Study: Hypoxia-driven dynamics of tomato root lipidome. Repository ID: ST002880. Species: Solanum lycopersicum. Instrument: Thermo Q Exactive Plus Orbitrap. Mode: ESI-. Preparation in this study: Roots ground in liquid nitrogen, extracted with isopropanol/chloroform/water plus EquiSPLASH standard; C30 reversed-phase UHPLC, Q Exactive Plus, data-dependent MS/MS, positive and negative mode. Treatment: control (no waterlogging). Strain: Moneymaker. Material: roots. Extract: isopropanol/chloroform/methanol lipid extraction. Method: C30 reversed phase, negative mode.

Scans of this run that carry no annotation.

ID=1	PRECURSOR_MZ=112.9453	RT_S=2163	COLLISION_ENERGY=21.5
68.9942 = 100.00%

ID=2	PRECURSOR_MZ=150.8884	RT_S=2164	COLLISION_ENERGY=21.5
93.0331 = 8.39%
118.8983 = 100.00%
141.8961 = 4.71%
150.8879 = 35.03%

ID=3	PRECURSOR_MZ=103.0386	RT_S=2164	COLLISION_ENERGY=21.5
57.0331 = 100.00%
59.0487 = 29.86%
103.0387 = 14.87%

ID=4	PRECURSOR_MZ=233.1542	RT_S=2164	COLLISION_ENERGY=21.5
83.0490 = 2.30%
112.9842 = 9.41%
138.9988 = 21.58%
157.8842 = 5.84%
158.8833 = 4.84%
159.8931 = 6.07%
165.0191 = 1.99%
170.8517 = 2.55%
176.9417 = 2.07%
182.0028 = 1.99%
188.9423 = 3.82%
197.9104 = 2.12%
200.9393 = 25.76%
201.9402 = 24.30%
233.1543 = 100.00%

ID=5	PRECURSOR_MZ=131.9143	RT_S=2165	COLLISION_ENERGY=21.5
60.2630 = 2.88%
60.4322 = 2.81%
66.8140 = 2.67%
70.2897 = 20.20%
70.2939 = 5.15%
99.8322 = 2.74%
99.9243 = 15.17%
100.9317 = 5.61%
109.5929 = 2.62%
115.9193 = 100.00%

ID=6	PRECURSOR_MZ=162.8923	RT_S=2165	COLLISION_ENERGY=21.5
101.9228 = 4.40%
118.9914 = 11.40%
119.0493 = 3.10%
125.0085 = 2.37%
134.0669 = 2.18%
162.8925 = 100.00%

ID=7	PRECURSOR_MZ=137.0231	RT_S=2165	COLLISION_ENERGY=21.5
93.0331 = 89.72%
93.0443 = 70.33%
137.0230 = 100.00%

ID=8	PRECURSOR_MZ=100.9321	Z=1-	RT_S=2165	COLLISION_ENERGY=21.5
87.1137 = 1.26%
88.8912 = 1.43%
100.9320 = 100.00%

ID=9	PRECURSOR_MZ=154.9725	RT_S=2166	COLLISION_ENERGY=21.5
58.9900 = 13.96%
60.9856 = 24.10%
68.9942 = 17.29%
111.0438 = 2.16%
112.9842 = 100.00%

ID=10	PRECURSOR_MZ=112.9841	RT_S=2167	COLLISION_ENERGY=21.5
68.9942 = 100.00%
112.9841 = 9.86%

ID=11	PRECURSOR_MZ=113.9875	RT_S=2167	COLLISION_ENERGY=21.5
57.0329 = 2.75%
59.0486 = 4.97%
68.9942 = 100.00%
69.9976 = 84.47%
97.9300 = 3.65%
113.9876 = 19.03%

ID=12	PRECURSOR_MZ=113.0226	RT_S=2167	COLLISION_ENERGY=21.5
59.0487 = 2.13%
68.9942 = 100.00%

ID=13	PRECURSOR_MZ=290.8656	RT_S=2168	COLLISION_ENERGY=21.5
70.9558 = 6.01%
112.9843 = 2.61%
164.8877 = 10.26%
258.8755 = 100.00%
290.8659 = 3.25%

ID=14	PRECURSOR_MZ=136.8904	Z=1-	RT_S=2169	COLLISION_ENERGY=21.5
93.0331 = 12.19%
93.0442 = 9.19%
136.8905 = 100.00%

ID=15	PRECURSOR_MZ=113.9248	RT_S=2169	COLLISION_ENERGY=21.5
57.0330 = 4.95%
59.0485 = 2.55%
68.9942 = 100.00%
69.9975 = 94.63%
97.9300 = 3.01%
113.9248 = 34.40%

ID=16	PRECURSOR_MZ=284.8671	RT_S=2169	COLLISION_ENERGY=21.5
55.9852 = 2.54%
63.9709 = 3.15%
65.9105 = 2.14%
112.9839 = 14.69%
158.8894 = 9.95%
252.8767 = 100.00%
284.8667 = 3.24%

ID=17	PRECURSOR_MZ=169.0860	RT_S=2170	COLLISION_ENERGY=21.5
125.0591 = 8.64%
125.0957 = 100.00%
159.9270 = 8.34%
164.8123 = 8.39%
169.0860 = 35.77%

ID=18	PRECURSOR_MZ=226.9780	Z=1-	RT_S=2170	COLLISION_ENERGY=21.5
68.9942 = 7.04%
112.9842 = 100.00%

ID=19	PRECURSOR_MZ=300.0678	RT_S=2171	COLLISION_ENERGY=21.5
68.9940 = 10.29%
75.9754 = 4.87%
88.9096 = 4.97%
112.9842 = 100.00%
187.9413 = 10.75%
211.9382 = 11.24%
220.2605 = 4.20%
231.9316 = 8.76%
243.9287 = 10.99%
255.9296 = 26.76%

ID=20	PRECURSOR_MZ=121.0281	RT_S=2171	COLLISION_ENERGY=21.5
58.2356 = 4.03%
61.7778 = 4.12%
69.4939 = 12.60%
69.4980 = 59.81%
91.2796 = 4.49%
93.1014 = 4.99%
97.2635 = 4.77%
97.2692 = 5.27%
116.1675 = 4.19%
118.7900 = 4.60%
121.0282 = 100.00%

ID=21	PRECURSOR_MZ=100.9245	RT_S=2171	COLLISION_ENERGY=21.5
99.9243 = 32.89%
100.9243 = 51.37%
100.9320 = 100.00%
100.9445 = 64.94%

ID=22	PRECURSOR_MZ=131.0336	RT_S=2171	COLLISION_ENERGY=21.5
70.9880 = 95.65%
87.0435 = 84.86%
99.9242 = 69.29%
113.9250 = 100.00%
131.0336 = 26.88%

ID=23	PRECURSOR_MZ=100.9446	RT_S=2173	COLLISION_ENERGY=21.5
99.9243 = 36.79%
100.9244 = 56.10%
100.9320 = 100.00%
100.9445 = 64.16%
101.0230 = 1.67%

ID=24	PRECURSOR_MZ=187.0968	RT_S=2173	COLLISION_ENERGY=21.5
99.9243 = 9.39%
100.9322 = 7.03%
125.0958 = 54.44%
142.8970 = 22.08%
143.8978 = 32.32%
158.8921 = 41.72%
159.8928 = 37.82%
163.0148 = 5.75%
167.0992 = 5.13%
187.0965 = 100.00%

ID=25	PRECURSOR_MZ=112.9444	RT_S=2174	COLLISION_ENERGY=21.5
68.9942 = 100.00%

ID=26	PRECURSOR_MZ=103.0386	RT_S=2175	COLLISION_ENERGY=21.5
57.0330 = 100.00%
59.0121 = 6.09%
59.0486 = 30.15%
77.9730 = 6.80%
103.0386 = 17.27%

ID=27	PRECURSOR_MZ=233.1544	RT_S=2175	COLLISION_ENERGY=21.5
112.9841 = 8.59%
138.9986 = 23.02%
157.8838 = 7.16%
158.8838 = 2.32%
158.8925 = 4.16%
159.8928 = 8.59%
175.8882 = 3.13%
176.9416 = 1.98%
187.9404 = 2.21%
188.9417 = 9.23%
200.9396 = 29.00%
201.9399 = 25.44%
233.1541 = 100.00%

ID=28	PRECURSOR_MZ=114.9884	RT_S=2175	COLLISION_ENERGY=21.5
64.9177 = 4.23%
68.9943 = 100.00%
97.9298 = 21.91%
99.9243 = 80.79%
110.9081 = 4.37%
114.9883 = 5.97%

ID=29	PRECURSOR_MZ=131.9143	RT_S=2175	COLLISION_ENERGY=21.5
52.0630 = 3.19%
99.9243 = 15.01%
100.9318 = 5.93%
115.9193 = 100.00%

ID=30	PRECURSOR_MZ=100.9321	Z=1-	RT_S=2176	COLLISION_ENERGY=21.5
96.9051 = 1.19%
100.9321 = 100.00%
